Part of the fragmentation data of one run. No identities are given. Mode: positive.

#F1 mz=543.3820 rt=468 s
117.091: 1000;
175.132: 578;
233.175: 216;
255.156: 160;
311.188: 457;
313.197: 347;
329.200: 308;
331.209: 351;
371.242: 259;
389.249: 699;
429.285: 176;
447.293: 568;
487.323: 184;
505.334: 452

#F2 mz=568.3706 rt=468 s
117.091: 10;
157.122: 9;
429.288: 9;
437.769: 7;
478.329: 8;
479.333: 6;
543.681: 6;
547.350: 14;
565.360: 19;
565.861: 17;
566.025: 5;
566.360: 10;
568.371: 1000

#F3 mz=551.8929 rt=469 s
117.091: 938;
175.133: 636;
184.073: 712;
203.112: 503;
232.133: 425;
313.198: 498;
331.210: 670;
347.173: 499;
371.224: 1000;
389.246: 776;
405.213: 505;
447.294: 395;
478.331: 862;
522.345: 442

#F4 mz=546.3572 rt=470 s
117.091: 93;
175.132: 48;
233.174: 36;
255.155: 28;
311.188: 51;
313.198: 54;
329.198: 30;
331.208: 46;
371.240: 40;
389.251: 105;
447.293: 91;
448.296: 32;
505.334: 66;
546.357: 1000

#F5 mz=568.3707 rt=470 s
157.123: 13;
371.235: 6;
429.284: 6;
447.295: 6;
478.332: 10;
547.349: 15;
565.364: 26;
565.861: 19;
566.361: 9;
566.869: 6;
568.370: 1000

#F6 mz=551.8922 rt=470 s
117.091: 1000;
175.131: 552;
203.112: 846;
232.131: 494;
233.175: 492;
249.098: 463;
281.169: 440;
313.199: 544;
347.173: 630;
371.228: 828;
425.316: 470;
447.293: 567;
478.331: 748;
505.338: 460

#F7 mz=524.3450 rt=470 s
184.073: 17;
311.294: 192;
312.295: 50;
325.310: 22;
337.205: 14;
474.299: 22;
474.797: 19;
478.330: 15;
503.325: 15;
521.329: 30;
521.660: 11;
521.834: 28;
522.345: 12;
524.344: 1000

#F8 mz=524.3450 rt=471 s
184.071: 14;
258.103: 15;
311.294: 367;
312.297: 85;
325.308: 13;
331.213: 13;
337.202: 21;
474.298: 15;
478.327: 24;
503.322: 15;
521.332: 20;
521.839: 14;
522.337: 10;
524.344: 1000

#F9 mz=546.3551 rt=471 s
116.106: 51;
117.090: 103;
175.133: 64;
311.189: 91;
311.294: 193;
312.296: 51;
313.197: 70;
329.199: 67;
331.208: 71;
371.240: 51;
389.251: 127;
447.293: 143;
505.333: 87;
546.357: 1000

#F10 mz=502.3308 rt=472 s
157.122: 9;
184.073: 9;
249.102: 9;
277.093: 7;
289.129: 6;
347.174: 6;
419.258: 5;
481.310: 17;
482.311: 6;
499.320: 32;
499.823: 9;
500.326: 10;
502.331: 1000

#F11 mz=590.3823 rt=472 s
184.075: 22;
311.189: 34;
311.292: 22;
329.198: 62;
371.226: 25;
478.332: 20;
506.360: 25;
554.372: 423;
554.875: 231;
555.374: 73;
587.039: 27;
587.377: 26;
588.006: 31;
590.384: 1000

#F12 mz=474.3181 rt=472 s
184.071: 79;
251.045: 264;
252.048: 58;
307.108: 264;
311.297: 137;
312.301: 47;
313.202: 69;
329.207: 38;
331.213: 94;
363.171: 286;
419.235: 43;
471.316: 68;
474.320: 1000

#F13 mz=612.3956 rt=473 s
117.055: 17;
252.128: 7;
554.366: 5;
554.871: 6;
576.388: 9;
583.394: 32;
583.897: 14;
584.395: 7;
592.375: 7;
610.891: 6;
612.396: 1000

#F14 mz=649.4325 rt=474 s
117.091: 12;
133.086: 13;
184.075: 20;
505.395: 11;
612.414: 15;
612.918: 14;
628.381: 11;
646.077: 11;
646.408: 33;
646.918: 12;
647.360: 22;
647.401: 20;
647.720: 24;
649.434: 1000

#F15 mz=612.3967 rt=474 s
117.054: 13;
184.072: 7;
194.086: 9;
223.110: 8;
252.130: 8;
311.294: 5;
371.207: 7;
554.374: 5;
583.398: 31;
583.898: 23;
584.394: 9;
612.397: 1000

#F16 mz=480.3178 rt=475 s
89.062: 12;
184.073: 9;
233.075: 8;
307.139: 12;
349.214: 14;
367.201: 9;
459.292: 18;
477.285: 14;
477.810: 18;
477.965: 16;
478.307: 10;
480.317: 1000

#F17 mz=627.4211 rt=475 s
89.059: 8;
117.091: 14;
133.087: 13;
184.077: 12;
343.191: 12;
361.217: 9;
542.013: 8;
623.887: 47;
624.031: 67;
624.394: 48;
624.908: 12;
625.028: 10;
625.385: 20;
627.420: 1000

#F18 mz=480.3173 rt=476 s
184.072: 6;
196.102: 6;
225.127: 8;
307.143: 6;
343.198: 11;
361.211: 6;
391.207: 6;
459.297: 19;
459.799: 6;
477.304: 36;
477.809: 6;
477.969: 11;
478.305: 15;
480.318: 1000

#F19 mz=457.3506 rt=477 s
124.998: 6;
136.928: 8;
163.017: 7;
184.072: 6;
232.132: 7;
261.135: 7;
313.205: 21;
331.215: 42;
332.220: 8;
390.849: 6;
437.279: 7;
455.295: 33;
455.796: 16;
457.350: 1000

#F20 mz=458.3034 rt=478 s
203.111: 16;
232.132: 10;
249.095: 11;
289.128: 9;
307.142: 8;
313.203: 6;
331.214: 16;
347.181: 16;
405.224: 7;
437.277: 10;
455.294: 39;
455.797: 27;
456.301: 10;
458.304: 1000

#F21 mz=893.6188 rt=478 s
184.073: 7;
893.618: 1000

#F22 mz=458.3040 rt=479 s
191.058: 10;
203.111: 30;
232.135: 11;
249.100: 19;
289.129: 14;
307.139: 17;
319.195: 13;
337.203: 65;
347.171: 17;
405.217: 11;
455.295: 70;
455.798: 46;
456.301: 17;
458.304: 1000

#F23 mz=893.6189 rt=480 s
893.619: 1000

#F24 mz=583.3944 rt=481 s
337.203: 10;
580.384: 13;
580.885: 9;
583.395: 1000

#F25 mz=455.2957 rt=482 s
157.122: 55;
191.057: 64;
203.111: 266;
209.070: 67;
232.132: 105;
249.101: 125;
261.152: 62;
289.129: 105;
307.141: 128;
347.175: 198;
348.178: 56;
405.217: 131;
437.281: 105;
455.294: 1000

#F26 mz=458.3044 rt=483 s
174.091: 13;
203.112: 23;
232.132: 14;
249.100: 9;
289.134: 9;
307.145: 10;
337.206: 21;
347.174: 14;
405.216: 11;
437.282: 15;
455.297: 42;
455.798: 38;
456.299: 14;
458.305: 1000

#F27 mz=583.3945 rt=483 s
337.205: 11;
580.384: 11;
580.885: 8;
583.394: 1000

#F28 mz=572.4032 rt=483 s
117.091: 1000;
175.133: 646;
233.173: 258;
255.158: 231;
313.198: 455;
331.208: 367;
368.352: 435;
369.357: 793;
371.243: 334;
389.250: 722;
447.293: 656;
505.337: 414;
563.379: 287;
569.462: 282

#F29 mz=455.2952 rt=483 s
174.089: 85;
203.111: 288;
209.068: 67;
231.090: 106;
232.131: 93;
249.100: 124;
261.154: 101;
289.129: 94;
290.174: 86;
307.145: 156;
347.174: 137;
405.216: 142;
437.281: 113;
455.295: 1000

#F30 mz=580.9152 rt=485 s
117.092: 743;
175.133: 467;
233.174: 273;
313.199: 332;
331.211: 364;
337.207: 598;
369.200: 347;
371.239: 282;
387.204: 332;
389.252: 805;
447.294: 1000;
505.336: 674;
506.363: 728;
563.380: 337

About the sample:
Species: Mus musculus
Acquired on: impact
Preparation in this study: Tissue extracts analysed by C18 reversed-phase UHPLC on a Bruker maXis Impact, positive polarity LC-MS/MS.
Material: vagina
Treatment: Candida colonization
Method: C18 RP-UHPLC positive maXis Impact
